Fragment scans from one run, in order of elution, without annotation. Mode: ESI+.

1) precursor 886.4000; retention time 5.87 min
Large, over 20%: m/z 869.3703
Small, up to 20%: m/z 395.2368	459.2087	633.2152	673.2462	751.2926	791.3249	870.3691	871.7449	886.3981

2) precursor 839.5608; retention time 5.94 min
Large, over 20%: m/z 654.5494	839.5524
Small, up to 20%: m/z 652.5366	653.5443	754.5486

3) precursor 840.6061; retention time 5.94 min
Large, over 20%: m/z 782.5714	840.6066
Small, up to 20%: m/z 184.0736	651.5410	652.5337	653.5409	654.5473	655.5533	755.5330	822.6523

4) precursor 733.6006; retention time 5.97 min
Large, over 20%: m/z 184.0734	185.0760
Small, up to 20%: m/z 125.0005	731.2173

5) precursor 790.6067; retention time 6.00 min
Large, over 20%: m/z 732.5530
Small, up to 20%: m/z 184.0732	605.5421	649.5184

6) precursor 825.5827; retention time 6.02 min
Large, over 20%: m/z 547.5220	640.5379	767.5867
Small, up to 20%: m/z 184.0720	552.5081	639.5388	653.5372	684.5732

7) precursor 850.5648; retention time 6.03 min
Large, over 20%: m/z 651.5325	850.5577
Small, up to 20%: m/z 184.0735	665.5475	732.5557	763.4622	792.5876

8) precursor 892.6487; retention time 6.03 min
Large, over 20%: m/z 184.0722	615.5341	834.5932
Small, up to 20%: m/z 341.3076	806.5674	807.5723	875.5571	875.5986

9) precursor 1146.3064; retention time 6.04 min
Large, over 20%: m/z 732.5583	733.5567	754.5353	755.5358	806.5651	828.5548
Small, up to 20%: m/z 184.0753	695.4570	721.5365	727.5810	734.5513	769.4857	780.5213	780.5557	805.5341	807.5616	829.5300	829.5628

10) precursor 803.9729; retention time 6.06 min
Large, over 20%: m/z 621.4857	745.4743
Small, up to 20%: m/z 146.9812	184.0733	599.4962	758.5704	783.5544	784.5836

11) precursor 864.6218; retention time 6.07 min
Large, over 20%: m/z 806.5676
Small, up to 20%: m/z 184.0730	540.5333	679.5621	723.5358

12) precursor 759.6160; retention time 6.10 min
Large, over 20%: m/z 184.0728	185.0753
Small, up to 20%: m/z 125.0000	757.1517

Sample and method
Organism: Mus musculus
Treatment: BSA (control)
Material: macrophages
Genotype: wild type
Method: QTOF positive mode
Study: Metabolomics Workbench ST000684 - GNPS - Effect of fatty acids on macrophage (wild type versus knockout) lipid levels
